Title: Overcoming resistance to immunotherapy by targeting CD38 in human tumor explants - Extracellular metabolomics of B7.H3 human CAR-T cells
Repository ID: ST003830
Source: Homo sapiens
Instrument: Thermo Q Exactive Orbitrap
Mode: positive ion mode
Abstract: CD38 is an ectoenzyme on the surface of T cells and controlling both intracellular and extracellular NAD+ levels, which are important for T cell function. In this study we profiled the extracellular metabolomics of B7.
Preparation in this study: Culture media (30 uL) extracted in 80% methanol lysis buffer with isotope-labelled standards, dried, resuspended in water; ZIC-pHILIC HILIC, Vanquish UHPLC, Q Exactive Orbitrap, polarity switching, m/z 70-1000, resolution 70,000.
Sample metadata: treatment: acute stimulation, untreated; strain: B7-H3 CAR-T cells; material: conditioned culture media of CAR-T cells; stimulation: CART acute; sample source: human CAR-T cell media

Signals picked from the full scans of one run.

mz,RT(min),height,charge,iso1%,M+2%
172.061,8.53,7.8e5,-,-,-
250.092,8.53,7.2e5,-,-,-
203.103,8.53,7.1e5,-,-,-
303.050,8.53,7.0e5,-,-,-
303.119,8.53,6.3e5,-,-,-
277.103,8.53,5.9e5,-,-,-
207.098,8.53,5.6e5,-,-,-
333.093,8.53,5.3e5,-,-,-
296.098,8.53,4.8e5,-,-,-
333.060,8.53,4.6e5,-,-,-
698.329,8.53,4.5e5,-,-,-
348.095,8.53,4.2e5,-,-,-
287.135,8.53,4.1e5,-,-,-
140.071,8.53,3.8e5,-,-,-
332.076,8.53,3.5e5,-,-,-
297.098,8.53,3.3e5,-,-,-
338.342,8.53,3.0e5,-,-,-
164.056,8.53,2.9e5,-,-,-
325.093,8.53,2.6e5,-,-,-
193.134,8.53,2.6e5,-,-,-
198.076,8.53,2.5e5,-,-,-
262.129,8.55,1.7e6,1,17,10
147.077,8.55,1.2e6,-,-,-
189.087,8.55,1.2e6,-,-,-
325.052,8.55,9.9e5,-,-,-
166.071,8.55,8.6e5,-,-,-
235.093,8.55,8.2e5,-,-,-
202.072,8.55,7.8e5,-,-,-
377.086,8.55,7.5e5,-,-,-
201.087,8.55,6.4e5,-,-,-
70.065,8.55,5.9e5,-,-,-
260.124,8.55,4.8e5,-,-,-
354.084,8.55,4.5e5,-,-,-
331.044,8.55,4.5e5,-,-,-
190.071,8.55,4.1e5,-,-,-
249.054,8.55,4.0e5,-,-,-
232.082,8.55,3.8e5,-,-,-
102.091,8.55,3.6e5,-,-,-
115.076,8.55,3.3e5,-,-,-
234.097,8.55,3.1e5,-,-,-
160.024,8.55,2.9e5,-,-,-
168.069,8.55,2.9e5,-,-,-
241.130,8.57,3.1e6,1,12,-
239.139,8.57,3.0e6,1,16,-
347.076,8.57,2.9e6,-,-,-
393.118,8.57,1.6e6,-,-,-
233.063,8.57,1.0e6,-,-,-
363.050,8.57,9.0e5,-,-,-
275.087,8.57,8.1e5,-,-,-
186.076,8.57,8.1e5,-,-,-
346.080,8.57,5.7e5,-,-,-
228.098,8.57,4.1e5,-,-,-
392.121,8.57,4.1e5,-,-,-
166.090,8.57,4.1e5,-,-,-
190.144,8.57,3.9e5,-,-,-
218.102,8.57,3.8e5,-,-,-
195.062,8.57,3.3e5,-,-,-
206.048,8.57,2.9e5,-,-,-
497.092,8.57,2.9e5,-,-,-
285.058,8.57,2.5e5,-,-,-
187.108,8.59,3.2e6,1,10,-
307.066,8.59,2.1e6,1,11,-
341.124,8.59,2.1e6,-,-,-
286.140,8.59,1.4e6,-,-,-
388.162,8.59,1.3e6,-,-,-
372.131,8.59,1.2e6,-,-,-
306.030,8.59,1.1e6,-,-,-
183.087,8.59,8.8e5,-,-,-
375.071,8.59,8.4e5,-,-,-
245.066,8.59,7.8e5,-,-,-
323.000,8.59,6.9e5,-,-,-
382.152,8.59,6.1e5,-,-,-
258.045,8.59,6.0e5,-,-,-
216.087,8.59,5.9e5,-,-,-
194.093,8.59,5.1e5,-,-,-
142.050,8.59,4.2e5,-,-,-
238.092,8.59,4.0e5,-,-,-
371.134,8.59,4.0e5,-,-,-
213.094,8.59,3.5e5,-,-,-
165.076,8.59,3.3e5,-,-,-
313.176,8.59,3.3e5,-,-,-
304.101,8.59,3.2e5,-,-,-
432.131,8.59,2.8e5,-,-,-
353.125,8.59,2.7e5,-,-,-
370.115,8.61,2.7e6,1,15,-
390.106,8.61,1.4e6,-,-,-
204.087,8.61,1.3e6,-,-,-
175.119,8.61,1.2e6,-,-,-
407.076,8.61,1.2e6,-,-,-
495.078,8.61,1.1e6,-,-,-
148.061,8.61,9.0e5,-,-,-
369.119,8.61,7.1e5,-,-,-
289.055,8.61,6.4e5,-,-,-
446.094,8.61,5.9e5,-,-,-
494.080,8.61,5.7e5,-,-,-
470.168,8.61,5.5e5,-,-,-
303.070,8.61,5.2e5,-,-,-
346.124,8.61,4.4e5,-,-,-
261.061,8.61,4.0e5,-,-,-
406.080,8.61,3.9e5,-,-,-
